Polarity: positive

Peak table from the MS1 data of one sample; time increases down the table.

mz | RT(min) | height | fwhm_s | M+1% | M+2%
596.606 | 16.94 | 5.1e1 | 4 | - | -
628.582 | 16.94 | 3.8e1 | 11 | - | -
443.339 | 16.94 | 2.4e1 | 10 | - | -
514.545 | 16.94 | 2.2e1 | 5 | - | -
763.526 | 16.94 | 1.8e1 | 4 | - | -
597.626 | 16.94 | 1.7e1 | 4 | - | -
602.564 | 16.95 | 4.3e1 | 7 | - | -
692.706 | 16.95 | 3.2e1 | 6 | - | -
577.547 | 16.95 | 2.9e1 | 4 | - | -
645.609 | 16.95 | 2.9e1 | 6 | - | -
532.492 | 16.95 | 2.3e1 | 3 | - | -
673.659 | 16.95 | 1.7e1 | 10 | - | -
710.658 | 16.95 | 1.7e1 | 4 | - | -
636.644 | 16.95 | 5.0e1 | 4 | - | -
536.523 | 16.95 | 3.1e1 | 7 | - | -
765.483 | 16.95 | 2.3e1 | 4 | - | -
124.094 | 16.95 | 1.4e1 | 7 | - | -
758.718 | 16.95 | 1.0e1 | 6 | - | -
568.587 | 16.96 | 5.2e1 | 4 | - | -
662.660 | 16.96 | 3.6e1 | 4 | - | -
524.523 | 16.96 | 3.6e1 | 3 | - | -
540.560 | 16.96 | 3.3e1 | 4 | - | -
649.645 | 16.96 | 3.2e1 | 4 | - | -
217.111 | 16.96 | 2.7e1 | 5 | - | -
313.244 | 16.96 | 2.4e1 | 4 | - | -
526.432 | 16.96 | 1.4e1 | 8 | - | -
579.564 | 16.97 | 3.6e1 | 3 | - | -
575.528 | 16.97 | 3.2e1 | 8 | - | -
952.611 | 16.97 | 2.4e1 | 3 | - | -
478.443 | 16.97 | 1.2e1 | 5 | - | -
955.613 | 16.98 | 4.5e1 | 2 | - | -
571.490 | 16.98 | 2.2e1 | 6 | - | -
452.413 | 16.98 | 2.0e1 | 8 | - | -
528.421 | 16.98 | 2.0e1 | 4 | - | -
366.326 | 16.98 | 1.5e1 | 3 | - | -
601.545 | 16.99 | 3.2e1 | 5 | - | -
542.449 | 16.99 | 1.3e1 | 5 | - | -
265.958 | 16.99 | 9.1e0 | 3 | - | -
193.164 | 17.00 | 3.3e1 | 3 | - | -
951.563 | 17.00 | 2.5e1 | 6 | - | -
254.248 | 17.00 | 2.4e1 | 2 | - | -
718.724 | 17.00 | 1.5e1 | 3 | - | -
685.451 | 17.01 | 3.7e1 | 4 | - | -
721.580 | 17.01 | 2.9e1 | 5 | - | -
663.485 | 17.01 | 2.3e1 | 3 | - | -
175.152 | 17.01 | 2.2e1 | 4 | - | -
968.636 | 17.01 | 2.0e1 | 5 | - | -
360.332 | 17.01 | 4.9e1 | 4 | - | -
226.184 | 17.01 | 4.5e1 | 3 | - | -
284.191 | 17.01 | 4.2e1 | 4 | - | -
697.669 | 17.01 | 3.4e1 | 5 | - | -
303.313 | 17.01 | 3.3e1 | 3 | - | -
698.659 | 17.01 | 2.8e1 | 7 | - | -
392.310 | 17.01 | 2.7e1 | 5 | - | -
512.527 | 17.01 | 2.2e1 | 4 | - | -
703.563 | 17.01 | 2.1e1 | 5 | - | -
198.191 | 17.01 | 2.0e1 | 2 | - | -
229.198 | 17.01 | 2.0e1 | 4 | - | -
707.506 | 17.01 | 1.8e1 | 5 | - | -
625.531 | 17.01 | 1.7e1 | 4 | - | -
335.282 | 17.01 | 1.3e1 | 4 | - | -
485.389 | 17.01 | 1.2e1 | 3 | - | -
619.453 | 17.02 | 2.9e1 | 5 | - | -
561.515 | 17.02 | 2.5e1 | 6 | - | -
494.486 | 17.02 | 1.9e1 | 4 | - | -
505.437 | 17.02 | 1.4e1 | 6 | - | -
549.510 | 17.03 | 3.4e1 | 2 | - | -
686.474 | 17.03 | 2.8e1 | 6 | - | -
558.502 | 17.03 | 2.7e1 | 9 | - | -
597.510 | 17.03 | 1.7e1 | 5 | - | -
541.468 | 17.03 | 1.4e1 | 6 | - | -
593.594 | 17.04 | 4.4e1 | 9 | - | -
615.540 | 17.04 | 3.9e1 | 5 | - | -
619.607 | 17.04 | 2.9e1 | 4 | - | -
575.424 | 17.04 | 1.6e1 | 7 | - | -
498.498 | 17.04 | 1.4e1 | 8 | - | -
731.728 | 17.04 | 1.3e1 | 5 | - | -
961.593 | 17.05 | 5.1e1 | 9 | - | -
631.592 | 17.05 | 3.3e1 | 4 | - | -
452.397 | 17.05 | 1.5e1 | 6 | - | -
579.561 | 17.06 | 4.9e1 | 7 | - | -
445.326 | 17.06 | 3.8e1 | 12 | - | -
853.467 | 17.06 | 3.5e1 | 10 | - | -
484.396 | 17.06 | 2.3e1 | 3 | - | -
415.297 | 17.06 | 2.0e1 | 5 | - | -
770.645 | 17.06 | 1.7e1 | 4 | - | -
915.481 | 17.06 | 1.6e1 | 3 | - | -
746.580 | 17.06 | 1.6e1 | 7 | - | -
638.656 | 17.06 | 5.0e1 | 12 | 61 | -
652.669 | 17.06 | 4.9e1 | 4 | - | -
623.646 | 17.06 | 4.0e1 | 8 | - | -
670.637 | 17.06 | 3.0e1 | 11 | - | -
555.582 | 17.06 | 2.2e1 | 4 | - | -
545.485 | 17.06 | 2.1e1 | 4 | - | -
792.611 | 17.06 | 1.9e1 | 8 | - | -
602.571 | 17.07 | 4.7e1 | 8 | - | -
591.565 | 17.07 | 4.5e1 | 6 | - | -
593.575 | 17.07 | 4.5e1 | 5 | - | -
690.703 | 17.07 | 4.1e1 | 10 | - | -
656.607 | 17.07 | 4.1e1 | 5 | - | -
525.516 | 17.07 | 2.5e1 | 5 | - | -
732.735 | 17.07 | 2.0e1 | 4 | - | -
848.503 | 17.07 | 1.5e1 | 5 | - | -
182.193 | 17.08 | 5.1e1 | 9 | - | -
624.638 | 17.08 | 4.9e1 | 9 | - | -
617.586 | 17.08 | 4.4e1 | 4 | - | -
534.506 | 17.08 | 4.0e1 | 8 | - | -
567.574 | 17.08 | 3.9e1 | 4 | - | -
893.498 | 17.08 | 3.7e1 | 8 | 49 | -
560.514 | 17.08 | 3.4e1 | 4 | - | -
556.472 | 17.08 | 2.1e1 | 8 | - | -
438.395 | 17.08 | 1.8e1 | 6 | - | -
542.571 | 17.08 | 1.8e1 | 6 | - | -
1027.578 | 17.08 | 1.0e1 | 4 | - | -
182.196 | 17.09 | 5.2e1 | 33 | - | -
674.657 | 17.09 | 4.7e1 | 5 | - | -
540.561 | 17.09 | 4.3e1 | 5 | - | -
600.546 | 17.09 | 4.1e1 | 4 | - | -
686.654 | 17.09 | 3.2e1 | 3 | - | -
539.537 | 17.09 | 2.7e1 | 6 | - | -
728.696 | 17.09 | 2.5e1 | 6 | - | -
707.714 | 17.09 | 1.6e1 | 4 | - | -
738.676 | 17.09 | 1.1e1 | 5 | - | -
624.649 | 17.10 | 4.7e1 | 14 | - | -
357.267 | 17.10 | 4.5e1 | 18 | - | -
577.549 | 17.10 | 4.1e1 | 7 | - | -
401.287 | 17.10 | 3.8e1 | 10 | - | -
589.543 | 17.10 | 3.8e1 | 7 | - | -
635.638 | 17.10 | 3.8e1 | 7 | - | -
704.705 | 17.10 | 3.3e1 | 5 | - | -
217.112 | 17.10 | 3.2e1 | 3 | - | -
570.477 | 17.10 | 3.1e1 | 8 | - | -
657.612 | 17.10 | 2.4e1 | 4 | - | -
511.507 | 17.10 | 2.3e1 | 12 | - | -
495.453 | 17.10 | 1.5e1 | 7 | - | -
653.570 | 17.10 | 1.3e1 | 4 | - | -
621.622 | 17.11 | 4.5e1 | 11 | - | -
619.596 | 17.11 | 4.5e1 | 7 | - | -
609.614 | 17.11 | 4.1e1 | 7 | - | -
616.593 | 17.11 | 4.0e1 | 3 | - | -
597.630 | 17.11 | 2.9e1 | 4 | - | -
661.648 | 17.11 | 2.7e1 | 6 | - | -
710.688 | 17.11 | 2.0e1 | 3 | - | -
457.353 | 17.11 | 1.0e1 | 4 | - | -
605.585 | 17.12 | 4.2e1 | 10 | - | -
510.506 | 17.12 | 3.9e1 | 4 | - | -
615.557 | 17.12 | 3.4e1 | 8 | - | -
575.547 | 17.12 | 3.4e1 | 4 | - | -
399.318 | 17.12 | 3.3e1 | 11 | - | -
512.528 | 17.12 | 3.2e1 | 4 | - | -
498.510 | 17.12 | 2.2e1 | 6 | - | -
506.485 | 17.12 | 2.1e1 | 5 | - | -
494.468 | 17.12 | 2.1e1 | 4 | - | -
726.690 | 17.12 | 1.8e1 | 3 | - | -
569.479 | 17.12 | 1.2e1 | 6 | - | -
614.548 | 17.12 | 4.5e1 | 4 | - | -
536.526 | 17.12 | 4.5e1 | 8 | - | -
533.481 | 17.12 | 2.7e1 | 7 | - | -
612.643 | 17.12 | 2.1e1 | 5 | - | -
341.280 | 17.12 | 2.0e1 | 6 | - | -
502.436 | 17.12 | 1.5e1 | 6 | - | -
124.092 | 17.12 | 1.4e1 | 3 | - | -
402.290 | 17.12 | 1.0e1 | 4 | - | -
688.684 | 17.13 | 4.7e1 | 6 | - | -
613.548 | 17.13 | 3.4e1 | 7 | - | -
547.510 | 17.13 | 2.6e1 | 5 | - | -
368.394 | 17.13 | 2.4e1 | 5 | - | -
637.646 | 17.13 | 2.4e1 | 4 | - | -
706.725 | 17.13 | 2.4e1 | 7 | - | -
273.176 | 17.13 | 2.3e1 | 11 | - | -
641.574 | 17.13 | 2.3e1 | 11 | - | -
598.636 | 17.13 | 1.8e1 | 4 | - | -
250.187 | 17.13 | 1.5e1 | 4 | - | -
414.283 | 17.13 | 1.4e1 | 4 | - | -
664.678 | 17.14 | 5.2e1 | 11 | - | -
672.638 | 17.14 | 5.0e1 | 7 | - | -
602.563 | 17.14 | 4.7e1 | 4 | - | -
419.324 | 17.14 | 4.2e1 | 16 | - | -
391.298 | 17.14 | 3.4e1 | 7 | - | -
585.520 | 17.14 | 3.3e1 | 12 | - | -
679.672 | 17.14 | 3.1e1 | 6 | - | -
698.662 | 17.14 | 2.8e1 | 2 | - | -
523.501 | 17.14 | 2.7e1 | 3 | - | -
265.972 | 17.14 | 2.2e1 | 5 | - | -
658.626 | 17.15 | 5.1e1 | 10 | - | -
593.581 | 17.15 | 5.0e1 | 6 | - | -
441.306 | 17.15 | 4.1e1 | 5 | - | -
617.578 | 17.15 | 3.8e1 | 12 | - | -
642.589 | 17.15 | 3.5e1 | 7 | - | -
415.308 | 17.15 | 2.7e1 | 4 | - | -
542.561 | 17.15 | 2.2e1 | 6 | - | -
111.020 | 17.15 | 1.6e1 | 5 | - | -
385.299 | 17.16 | 3.5e1 | 12 | - | -
217.109 | 17.16 | 2.8e1 | 3 | - | -
570.598 | 17.16 | 2.7e1 | 4 | - | -
687.658 | 17.16 | 2.6e1 | 7 | - | -
845.644 | 17.16 | 2.2e1 | 5 | - | -
236.982 | 17.16 | 1.1e1 | 9 | - | -
524.520 | 17.17 | 4.8e1 | 19 | - | -
644.604 | 17.17 | 4.8e1 | 3 | - | -
575.537 | 17.17 | 4.5e1 | 8 | - | -
579.575 | 17.17 | 4.0e1 | 7 | - | -
731.505 | 17.17 | 2.8e1 | 3 | - | -
570.613 | 17.17 | 2.4e1 | 7 | - | -
708.739 | 17.17 | 2.3e1 | 6 | - | -
625.532 | 17.17 | 1.5e1 | 3 | - | -
491.435 | 17.17 | 1.5e1 | 7 | - | -
721.540 | 17.17 | 3.7e1 | 6 | - | -
1347.890 | 17.17 | 3.3e1 | 4 | - | -
508.482 | 17.17 | 2.7e1 | 4 | - | -
1348.916 | 17.17 | 2.5e1 | 4 | - | -
569.593 | 17.17 | 2.4e1 | 5 | - | -
501.408 | 17.17 | 1.9e1 | 4 | - | -
774.550 | 17.17 | 1.8e1 | 6 | - | -
732.746 | 17.17 | 1.7e1 | 5 | - | -
677.515 | 17.17 | 1.7e1 | 4 | - | -
681.484 | 17.18 | 4.7e1 | 4 | - | -
487.370 | 17.18 | 3.9e1 | 16 | - | -
586.531 | 17.18 | 3.1e1 | 7 | - | -
659.638 | 17.18 | 2.3e1 | 3 | - | -
507.468 | 17.18 | 1.8e1 | 8 | - | -
355.290 | 17.18 | 1.7e1 | 5 | - | -
498.404 | 17.18 | 1.2e1 | 3 | - | -
736.555 | 17.19 | 4.1e1 | 5 | - | -
644.616 | 17.19 | 3.8e1 | 3 | - | -
663.676 | 17.19 | 3.3e1 | 10 | - | -
611.625 | 17.19 | 2.8e1 | 3 | - | -
509.495 | 17.19 | 2.1e1 | 5 | - | -
575.417 | 17.19 | 2.0e1 | 7 | - | -
170.104 | 17.19 | 1.1e1 | 4 | - | -
577.557 | 17.20 | 5.0e1 | 7 | - | -
690.687 | 17.20 | 4.1e1 | 5 | - | -
532.484 | 17.20 | 3.0e1 | 13 | - | -
665.684 | 17.20 | 3.0e1 | 11 | - | -
583.611 | 17.20 | 2.4e1 | 5 | - | -
498.501 | 17.20 | 1.9e1 | 4 | - | -
681.646 | 17.20 | 1.9e1 | 5 | - | -
158.970 | 17.20 | 1.7e1 | 8 | - | -
563.534 | 17.21 | 3.6e1 | 9 | - | -
217.114 | 17.21 | 2.8e1 | 5 | - | -
518.481 | 17.21 | 2.1e1 | 6 | - | -
495.479 | 17.21 | 1.9e1 | 5 | - | -
527.450 | 17.21 | 1.9e1 | 6 | - | -
557.608 | 17.21 | 1.0e1 | 5 | - | -
102.131 | 17.22 | 3.5e1 | 23 | - | -
559.502 | 17.22 | 3.1e1 | 9 | - | -
685.216 | 17.22 | 2.5e1 | 6 | - | -
707.505 | 17.22 | 2.3e1 | 5 | - | -
556.458 | 17.22 | 2.3e1 | 7 | - | -
528.438 | 17.22 | 1.8e1 | 5 | - | -
124.088 | 17.22 | 1.3e1 | 4 | - | -
581.588 | 17.23 | 4.4e1 | 13 | - | -
573.515 | 17.23 | 4.2e1 | 12 | - | -
445.322 | 17.23 | 3.0e1 | 3 | - | -
801.576 | 17.23 | 2.3e1 | 4 | - | -
621.614 | 17.23 | 4.9e1 | 5 | - | -
630.591 | 17.23 | 4.7e1 | 3 | - | -
563.546 | 17.23 | 4.4e1 | 7 | - | -
553.560 | 17.23 | 4.0e1 | 6 | - | -
637.646 | 17.23 | 3.7e1 | 7 | - | -
719.542 | 17.23 | 2.4e1 | 4 | - | -
577.415 | 17.23 | 1.5e1 | 3 | - | -
407.338 | 17.23 | 1.4e1 | 6 | - | -
574.534 | 17.24 | 5.2e1 | 17 | - | -
652.669 | 17.24 | 5.0e1 | 12 | - | -
443.340 | 17.24 | 4.8e1 | 12 | - | -
676.669 | 17.24 | 4.8e1 | 11 | - | -
591.562 | 17.24 | 4.6e1 | 4 | - | -
633.611 | 17.24 | 4.5e1 | 6 | - | -
672.651 | 17.24 | 4.2e1 | 11 | - | -
553.548 | 17.24 | 4.2e1 | 9 | - | -
581.578 | 17.24 | 3.9e1 | 6 | - | -
666.687 | 17.24 | 3.6e1 | 3 | - | -
546.508 | 17.24 | 3.4e1 | 12 | - | -
313.242 | 17.24 | 3.4e1 | 16 | - | -
684.647 | 17.24 | 3.2e1 | 7 | - | -
691.692 | 17.24 | 3.1e1 | 6 | - | -
684.215 | 17.24 | 3.0e1 | 8 | - | -
521.485 | 17.24 | 2.7e1 | 21 | - | -
583.599 | 17.24 | 2.6e1 | 4 | - | -
557.476 | 17.24 | 2.6e1 | 4 | - | -
533.488 | 17.24 | 2.2e1 | 4 | - | -
103.957 | 17.24 | 2.1e1 | 6 | - | -
506.477 | 17.24 | 2.0e1 | 6 | - | -
729.714 | 17.24 | 1.9e1 | 3 | - | -
517.464 | 17.24 | 1.6e1 | 6 | - | -
408.371 | 17.24 | 1.4e1 | 4 | - | -
146.988 | 17.25 | 3.5e1 | 5 | - | -
680.709 | 17.25 | 3.3e1 | 6 | - | -
569.586 | 17.25 | 2.3e1 | 3 | - | -
718.730 | 17.25 | 2.1e1 | 4 | - | -
519.466 | 17.25 | 2.1e1 | 4 | - | -
366.332 | 17.25 | 1.3e1 | 6 | - | -
526.534 | 17.26 | 4.2e1 | 27 | - | -
510.500 | 17.26 | 3.6e1 | 9 | - | -
537.516 | 17.26 | 3.3e1 | 8 | - | -
621.627 | 17.26 | 3.1e1 | 4 | - | -
627.562 | 17.26 | 3.0e1 | 8 | - | -
528.562 | 17.26 | 1.9e1 | 5 | - | -
750.770 | 17.26 | 1.2e1 | 5 | - | -
538.547 | 17.27 | 4.9e1 | 4 | - | -
593.588 | 17.27 | 4.7e1 | 4 | - | -
595.603 | 17.27 | 4.6e1 | 6 | - | -
567.568 | 17.27 | 4.4e1 | 13 | - | -
539.536 | 17.27 | 3.4e1 | 4 | - | -
703.537 | 17.27 | 1.8e1 | 6 | - | -
683.658 | 17.27 | 1.4e1 | 9 | - | -
569.479 | 17.27 | 1.4e1 | 5 | - | -
490.440 | 17.27 | 1.1e1 | 3 | - | -
603.559 | 17.28 | 4.5e1 | 3 | - | -
508.484 | 17.28 | 3.2e1 | 6 | - | -
547.506 | 17.28 | 3.1e1 | 6 | - | -
406.340 | 17.28 | 2.7e1 | 8 | - | -
421.343 | 17.28 | 2.5e1 | 7 | - | -
556.587 | 17.28 | 2.4e1 | 6 | - | -
484.385 | 17.28 | 2.3e1 | 8 | - | -
698.656 | 17.28 | 2.2e1 | 6 | - | -
410.362 | 17.28 | 1.3e1 | 5 | - | -
644.602 | 17.28 | 5.1e1 | 6 | - | -
678.690 | 17.28 | 5.0e1 | 27 | - | -
556.471 | 17.28 | 2.1e1 | 4 | - | -
158.975 | 17.28 | 1.4e1 | 4 | - | -
616.580 | 17.29 | 4.9e1 | 4 | - | -
686.667 | 17.29 | 3.7e1 | 8 | - | -
631.594 | 17.29 | 3.4e1 | 4 | - | -
649.476 | 17.29 | 2.6e1 | 6 | - | -
477.404 | 17.29 | 1.5e1 | 5 | - | -
149.938 | 17.29 | 1.3e1 | 6 | - | -
414.266 | 17.29 | 1.2e1 | 3 | - | -
607.593 | 17.30 | 4.9e1 | 6 | - | -
649.642 | 17.30 | 3.4e1 | 3 | - | -
570.603 | 17.30 | 3.3e1 | 8 | - | -
523.507 | 17.30 | 2.5e1 | 6 | - | -
438.397 | 17.30 | 2.2e1 | 8 | - | -
112.090 | 17.30 | 2.2e1 | 23 | - | -
103.961 | 17.30 | 1.8e1 | 3 | - | -
444.352 | 17.30 | 1.5e1 | 6 | - | -
702.691 | 17.31 | 4.1e1 | 8 | - | -
574.530 | 17.31 | 3.9e1 | 3 | - | -
498.506 | 17.31 | 2.7e1 | 7 | - | -
391.294 | 17.31 | 2.3e1 | 13 | - | -
960.592 | 17.31 | 2.2e1 | 4 | - | -
441.301 | 17.31 | 2.1e1 | 4 | - | -
745.624 | 17.31 | 1.8e1 | 3 | - | -
355.293 | 17.31 | 1.6e1 | 5 | - | -
720.553 | 17.31 | 1.6e1 | 5 | - | -
136.027 | 17.31 | 1.3e1 | 7 | - | -
182.196 | 17.32 | 5.0e1 | 20 | - | -
546.494 | 17.32 | 3.0e1 | 4 | - | -
570.475 | 17.32 | 2.9e1 | 3 | - | -
535.502 | 17.32 | 2.8e1 | 4 | - | -
770.597 | 17.32 | 2.8e1 | 3 | - | -
677.678 | 17.32 | 2.7e1 | 9 | - | -
273.177 | 17.32 | 2.3e1 | 7 | - | -
746.577 | 17.32 | 2.2e1 | 7 | - | -
542.465 | 17.32 | 2.0e1 | 5 | - | -
124.092 | 17.32 | 1.3e1 | 16 | - | -
562.543 | 17.33 | 4.8e1 | 5 | - | -
674.662 | 17.33 | 4.7e1 | 6 | 62 | -
401.294 | 17.33 | 4.0e1 | 17 | - | -
537.523 | 17.33 | 3.7e1 | 9 | - | -
561.524 | 17.33 | 3.4e1 | 11 | - | -
429.329 | 17.33 | 2.6e1 | 3 | - | -
527.436 | 17.33 | 2.2e1 | 7 | - | -
655.599 | 17.33 | 2.0e1 | 6 | - | -
691.539 | 17.34 | 3.6e1 | 4 | - | -
571.490 | 17.34 | 2.9e1 | 4 | - | -
541.565 | 17.34 | 2.2e1 | 5 | - | -
600.556 | 17.34 | 3.7e1 | 8 | - | -
686.432 | 17.34 | 3.6e1 | 3 | - | -
496.480 | 17.34 | 3.0e1 | 4 | - | -
611.625 | 17.34 | 3.0e1 | 4 | - | -
583.606 | 17.34 | 2.6e1 | 4 | - | -
507.467 | 17.34 | 2.4e1 | 8 | - | -
327.252 | 17.34 | 2.2e1 | 7 | - | -
102.093 | 17.34 | 1.9e1 | 11 | - | -
384.351 | 17.34 | 1.2e1 | 5 | - | -
111.020 | 17.34 | 1.0e1 | 4 | - | -
602.569 | 17.35 | 5.0e1 | 3 | - | -
643.594 | 17.35 | 3.3e1 | 15 | - | -
653.666 | 17.35 | 2.4e1 | 4 | - | -
680.503 | 17.35 | 2.2e1 | 5 | - | -
959.571 | 17.35 | 2.2e1 | 5 | - | -
693.502 | 17.35 | 1.9e1 | 7 | - | -
645.613 | 17.36 | 3.2e1 | 6 | - | -
670.631 | 17.36 | 3.0e1 | 8 | - | -
533.490 | 17.36 | 2.5e1 | 4 | - | -
265.972 | 17.36 | 2.5e1 | 5 | - | -
714.671 | 17.36 | 2.5e1 | 7 | - | -
939.630 | 17.36 | 2.4e1 | 5 | - | -
557.460 | 17.36 | 2.4e1 | 5 | - | -
525.527 | 17.36 | 2.3e1 | 6 | - | -
625.650 | 17.36 | 2.2e1 | 3 | - | -
664.461 | 17.36 | 1.9e1 | 3 | - | -
551.533 | 17.37 | 4.3e1 | 22 | - | -
704.706 | 17.37 | 3.2e1 | 3 | - | -
509.486 | 17.37 | 2.3e1 | 7 | - | -
542.567 | 17.37 | 2.0e1 | 7 | - | -
720.754 | 17.37 | 2.0e1 | 4 | - | -
707.507 | 17.37 | 1.9e1 | 3 | - | -
